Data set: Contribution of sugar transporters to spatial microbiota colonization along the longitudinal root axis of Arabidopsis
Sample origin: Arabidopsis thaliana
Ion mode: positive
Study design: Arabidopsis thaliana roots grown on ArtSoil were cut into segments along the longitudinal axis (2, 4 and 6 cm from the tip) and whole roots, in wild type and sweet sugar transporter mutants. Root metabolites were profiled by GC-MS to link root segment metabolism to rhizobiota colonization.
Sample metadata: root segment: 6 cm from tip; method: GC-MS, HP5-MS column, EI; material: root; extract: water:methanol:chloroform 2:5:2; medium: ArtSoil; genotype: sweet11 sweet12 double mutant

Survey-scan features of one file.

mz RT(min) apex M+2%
219.1 20.74 4.8e3 -
250.9 20.74 3.5e3 -
487.1 20.74 3.2e3 -
414.0 20.74 2.8e3 -
477.0 20.74 2.7e3 25
87.0 20.74 2.7e3 -
563.1 20.74 2.7e3 -
533.0 20.74 2.6e3 -
235.0 20.74 2.4e3 -
579.2 20.74 2.1e3 18
577.2 20.75 4.2e3 -
163.0 20.75 2.5e3 -
361.2 20.85 7.2e3 22
204.1 20.85 1.0e4 -
315.0 20.93 2.0e3 -
169.0 20.93 4.0e3 -
271.1 20.93 2.7e3 -
361.2 20.94 1.0e4 19
195.9 20.94 2.7e3 -
187.0 20.98 3.8e3 -
530.1 20.98 2.8e3 20
451.1 20.99 1.1e4 23
373.0 20.99 5.5e3 -
156.0 20.99 5.4e3 -
389.0 20.99 5.1e3 -
529.2 20.99 4.9e3 -
467.1 20.99 4.3e3 27
179.0 20.99 2.6e3 -
374.0 20.99 2.6e3 -
390.0 20.99 2.5e3 -
312.1 21.00 3.7e3 -
271.1 21.00 3.1e3 -
243.0 21.00 2.6e3 -
361.2 21.01 1.0e4 18
197.1 21.05 9.3e3 9
299.0 21.05 5.5e3 19
169.0 21.05 4.2e3 -
259.0 21.05 3.0e3 -
352.1 21.05 2.6e3 -
216.0 21.05 2.4e3 -
135.0 21.05 6.1e3 -
315.1 21.05 4.1e3 23
221.1 21.10 4.5e3 -
201.1 21.12 1.3e4 -
213.1 21.12 7.1e3 -
357.3 21.12 6.8e3 -
97.1 21.12 6.7e3 -
71.1 21.12 6.5e3 -
111.1 21.12 6.5e3 -
83.1 21.12 5.9e3 -
145.1 21.12 5.3e3 -
95.1 21.12 4.7e3 -
81.1 21.12 4.2e3 -
70.0 21.12 4.0e3 -
112.0 21.12 3.7e3 -
139.1 21.12 3.5e3 -
132.0 21.12 3.4e3 -
113.0 21.12 3.3e3 -
82.0 21.12 3.2e3 -
229.1 21.12 3.2e3 -
172.1 21.12 3.0e3 -
246.1 21.12 3.0e3 -
109.1 21.12 3.0e3 -
325.2 21.12 2.5e3 -
170.1 21.12 2.4e3 -
173.0 21.12 2.3e3 -
185.1 21.12 2.1e3 -
341.2 21.12 9.0e3 -
247.1 21.12 7.1e3 -
85.1 21.12 5.0e3 -
98.1 21.12 4.4e3 -
143.1 21.12 3.8e3 -
159.0 21.12 3.8e3 -
157.0 21.12 3.8e3 -
84.1 21.12 3.1e3 -
123.0 21.12 2.9e3 -
156.0 21.12 2.8e3 -
215.1 21.12 2.6e3 -
497.4 21.12 2.4e3 -
91.0 21.19 3.9e3 -
82.0 21.19 3.8e3 -
71.1 21.19 8.7e3 -
83.1 21.19 8.1e3 -
97.1 21.19 7.9e3 -
247.1 21.19 7.5e3 -
145.1 21.19 7.2e3 -
159.0 21.19 7.0e3 -
95.1 21.19 6.3e3 -
98.1 21.19 6.0e3 -
246.1 21.19 5.7e3 -
70.1 21.19 5.3e3 -
139.1 21.19 5.2e3 -
229.1 21.19 5.1e3 -
143.0 21.19 4.9e3 -
112.1 21.19 4.9e3 -
113.1 21.19 4.8e3 -
109.1 21.19 4.3e3 -
91.1 21.19 4.1e3 -
84.0 21.19 4.0e3 -
172.0 21.19 3.9e3 -
228.1 21.19 3.7e3 -
215.1 21.19 3.0e3 -
266.2 21.19 2.9e3 -
154.1 21.19 2.6e3 -
249.1 21.19 2.5e3 -
72.1 21.19 2.3e3 -
138.0 21.19 2.1e3 -
210.0 21.19 2.0e3 -
201.1 21.20 1.5e4 -
341.3 21.20 1.3e4 -
129.0 21.20 1.1e4 -
357.3 21.20 1.1e4 11
117.0 21.20 9.2e3 -
213.1 21.20 8.7e3 -
85.1 21.20 6.1e3 -
169.1 21.20 5.4e3 -
231.1 21.20 5.0e3 -
157.0 21.20 4.4e3 -
81.1 21.20 4.0e3 -
99.1 21.20 3.7e3 -
497.4 21.20 3.5e3 12
325.2 21.20 3.1e3 -
171.0 21.20 3.1e3 -
170.0 21.20 3.1e3 -
123.1 21.20 2.8e3 -
257.0 21.20 2.0e3 -
132.0 21.20 5.2e3 -
125.0 21.20 2.3e3 -
110.1 21.21 2.0e3 -
111.1 21.21 1.1e4 -
173.0 21.21 3.4e3 -
156.0 21.21 4.7e3 -
395.3 21.21 2.5e3 -
185.1 21.22 9.6e3 11
324.2 21.22 4.3e3 -
414.3 21.22 3.1e3 -
332.1 21.34 3.3e3 -
324.1 21.35 3.1e3 -
91.1 21.40 5.2e3 -
232.0 21.40 2.3e3 -
106.0 21.40 2.0e3 -
218.1 21.40 1.9e4 -
179.0 21.40 1.8e4 7
129.0 21.40 1.8e4 -
331.1 21.40 1.4e4 -
189.0 21.40 1.1e4 -
137.0 21.40 1.1e4 -
361.2 21.40 1.0e4 -
219.1 21.40 9.3e3 -
117.0 21.40 8.1e3 -
173.0 21.40 7.2e3 -
243.1 21.40 6.2e3 -
220.1 21.40 6.0e3 -
357.1 21.40 5.0e3 20
143.0 21.40 4.8e3 -
271.1 21.40 4.6e3 -
229.1 21.40 4.6e3 -
157.0 21.40 4.4e3 -
362.2 21.40 4.3e3 -
130.0 21.40 4.1e3 -
259.1 21.40 4.0e3 -
257.1 21.40 3.9e3 -
89.0 21.40 3.3e3 -
93.0 21.40 3.2e3 -
190.0 21.40 3.0e3 -
101.0 21.40 2.9e3 -
306.1 21.40 2.5e3 -
183.0 21.40 2.5e3 -
151.0 21.40 2.4e3 -
287.1 21.40 2.2e3 -
80.0 21.40 2.1e3 -
102.0 21.40 2.1e3 -
161.0 21.40 2.0e3 -
119.0 21.40 1.2e4 13
233.1 21.40 1.1e4 14
319.2 21.40 9.5e3 20
159.0 21.40 7.1e3 -
105.0 21.40 7.0e3 -
169.0 21.40 6.6e3 -
305.1 21.40 6.1e3 -
263.1 21.40 6.0e3 -
231.1 21.40 5.8e3 -
139.0 21.40 5.0e3 -
203.1 21.40 4.8e3 -
138.0 21.40 4.4e3 -
192.0 21.40 4.3e3 -
333.1 21.40 4.2e3 29
109.0 21.40 3.7e3 -
116.0 21.40 3.1e3 -
155.0 21.40 3.0e3 -
363.1 21.40 2.9e3 -
313.0 21.40 2.8e3 -
245.0 21.40 2.6e3 -
175.0 21.40 2.4e3 -
230.0 21.40 2.4e3 -
291.1 21.40 2.4e3 -
215.0 21.40 2.3e3 -
107.0 21.40 2.2e3 -
317.0 21.40 2.0e3 -
265.0 21.47 1.2e4 -
145.1 21.47 6.5e3 -
250.9 21.47 3.1e3 -
384.9 21.47 2.7e3 -
285.0 21.47 2.1e3 -
401.0 21.47 1.8e4 29
415.1 21.47 1.8e4 -
327.0 21.47 1.6e4 25
297.1 21.47 1.3e4 -
325.0 21.47 1.1e4 -
279.1 21.47 1.0e4 -
205.0 21.47 9.9e3 -
339.0 21.47 8.2e3 -
399.0 21.47 7.8e3 -
475.0 21.47 6.2e3 -
489.1 21.47 5.8e3 -
206.1 21.47 4.8e3 -
280.1 21.47 4.7e3 -
325.9 21.47 4.5e3 -
413.0 21.47 4.4e3 -
459.0 21.47 3.8e3 -
340.0 21.47 3.2e3 -
477.0 21.47 2.5e3 -
443.1 21.47 2.4e3 -
487.1 21.47 2.3e3 -
323.0 21.47 2.2e3 -
462.9 21.47 2.1e3 18
491.1 21.47 2.1e3 18
235.0 21.47 2.1e3 -
417.0 21.47 5.9e3 20
461.0 21.47 5.9e3 -
577.2 21.47 5.1e3 -
353.1 21.47 4.0e3 -
535.0 21.47 3.8e3 -
249.0 21.47 3.4e3 -
490.1 21.47 3.1e3 -
87.0 21.47 2.8e3 -
210.0 21.47 2.7e3 -
579.2 21.47 2.3e3 24
473.1 21.47 2.1e3 -
297.1 21.61 6.6e3 -
159.0 21.61 3.1e3 -
332.0 21.61 2.1e3 -
239.1 21.61 6.7e3 21
361.2 21.61 5.6e3 -
169.0 21.61 4.2e3 -
93.0 21.61 2.2e3 -
229.0 21.61 2.0e3 -
357.1 21.61 6.8e3 13
137.0 21.61 5.6e3 -
189.0 21.61 5.3e3 -
257.1 21.61 3.4e3 -
203.1 21.61 3.2e3 -
220.0 21.61 2.5e3 -
139.0 21.61 2.2e3 -
243.1 21.62 3.8e3 -
143.0 21.62 3.3e3 -
216.1 21.62 2.7e3 -
136.0 21.62 2.3e3 -
197.1 21.62 1.6e4 14
218.1 21.62 1.4e4 -
259.1 21.62 5.7e3 -
233.1 21.62 3.9e3 -
271.1 21.62 2.6e3 -
391.0 21.62 2.6e3 -
129.0 21.62 1.4e4 -
135.0 21.62 1.0e4 -
231.1 21.62 3.7e3 -
541.1 21.62 2.8e3 -
245.1 21.62 2.3e3 -
219.1 21.63 6.5e3 -
319.1 21.63 5.9e3 -
343.1 21.63 3.3e3 -
265.0 21.63 3.2e3 -
306.1 21.63 2.7e3 -
291.1 21.63 2.4e3 -
320.1 21.63 2.3e3 -
273.0 21.63 2.1e3 -
433.2 21.63 8.1e3 20
289.1 21.63 7.6e3 -
305.1 21.63 7.5e3 -
318.1 21.63 7.2e3 -
230.1 21.63 5.4e3 -
293.1 21.63 3.4e3 -
297.1 21.67 3.6e3 -
179.0 21.68 3.3e3 -
295.1 21.83 2.0e3 -
89.0 21.94 3.5e3 -
113.0 21.94 2.6e3 -
141.0 21.94 2.3e3 -
131.0 21.95 1.5e4 -
229.1 21.95 1.1e4 -
189.1 21.95 9.6e3 -
235.1 21.95 8.2e3 -
155.0 21.95 6.4e3 -
143.0 21.95 5.9e3 -
119.0 21.95 5.3e3 -
230.1 21.95 5.1e3 -
161.0 21.95 4.1e3 -
252.1 21.95 4.0e3 -
220.0 21.95 3.8e3 -
116.0 21.95 3.6e3 -
132.0 21.95 3.2e3 -
223.1 21.95 3.0e3 -
162.0 21.95 2.6e3 -
301.1 21.95 2.5e3 -
175.0 21.95 2.4e3 -
227.1 21.95 2.2e3 -
289.1 21.95 2.1e3 -
215.0 21.95 2.1e3 -
159.0 21.95 2.0e3 -
205.1 21.95 1.8e4 -
309.1 21.95 1.8e4 13
219.1 21.95 1.4e4 -
319.2 21.95 1.4e4 18
117.0 21.95 1.3e4 -
331.1 21.95 1.3e4 24
232.1 21.95 1.1e4 -
231.1 21.95 9.1e3 -
157.0 21.95 8.0e3 -
293.1 21.95 7.9e3 -
305.1 21.95 7.8e3 27
294.1 21.95 7.6e3 -
192.0 21.95 7.3e3 -
236.1 21.95 6.0e3 -
257.0 21.95 4.9e3 -
163.0 21.95 4.7e3 -
233.0 21.95 4.5e3 -
241.1 21.95 4.0e3 -
101.0 21.95 3.9e3 -
237.1 21.95 3.8e3 -
247.1 21.95 3.7e3 -
295.1 21.95 3.6e3 -
259.1 21.95 3.3e3 -
251.0 21.95 3.2e3 -
317.1 21.95 3.1e3 -
234.0 21.95 3.0e3 -
145.0 21.95 3.0e3 -
291.1 21.95 2.9e3 -
187.0 21.95 2.8e3 -
183.0 21.95 2.6e3 -
345.1 21.95 2.6e3 -
391.1 21.95 2.5e3 28
201.0 21.95 2.3e3 -
139.0 21.95 2.1e3 -
199.0 21.95 2.0e3 -
203.0 21.95 6.4e3 -
190.1 21.95 2.9e3 -
346.1 21.95 2.4e3 -
318.1 21.99 6.1e3 -
293.1 21.99 4.4e3 -
230.1 21.99 8.1e3 -
305.1 21.99 7.4e3 -
433.2 21.99 6.8e3 27
265.1 21.99 5.2e3 -
306.1 21.99 3.0e3 -
319.1 22.00 5.6e3 -
523.2 22.00 2.1e3 -
165.0 22.07 2.3e3 -
354.2 22.15 1.1e4 -
450.2 22.15 3.3e3 23
267.0 22.15 1.8e4 26
505.1 22.15 1.3e4 17
327.0 22.15 1.2e4 29
401.0 22.15 1.2e4 -
265.0 22.15 9.4e3 -
205.0 22.15 8.3e3 -
325.0 22.15 7.9e3 -
339.1 22.15 7.3e3 -
399.0 22.15 5.3e3 -
145.0 22.15 5.2e3 -
403.0 22.15 4.4e3 -
417.0 22.15 4.1e3 -
280.1 22.15 3.8e3 -
353.1 22.15 3.7e3 -
489.1 22.15 3.5e3 -
266.0 22.15 3.3e3 -
235.1 22.15 3.1e3 -
250.9 22.15 2.6e3 -
459.0 22.15 2.4e3 -
578.2 22.15 2.1e3 -
579.2 22.15 2.0e3 15
415.0 22.16 1.3e4 -
279.1 22.16 7.1e3 -
206.1 22.16 4.4e3 -
475.0 22.16 3.9e3 -
460.9 22.16 3.7e3 -
413.0 22.16 3.2e3 -
535.0 22.16 2.3e3 -
490.0 22.16 2.0e3 -
577.2 22.16 3.0e3 -
243.1 22.18 5.2e3 -
245.0 22.18 2.3e3 -
189.0 22.18 4.1e3 -
229.0 22.18 2.2e3 -
169.1 22.18 8.7e3 13
271.1 22.18 5.3e3 -
319.1 22.18 3.5e3 -
157.0 22.18 3.1e3 -
259.0 22.18 2.1e3 -
230.1 22.19 3.9e3 -
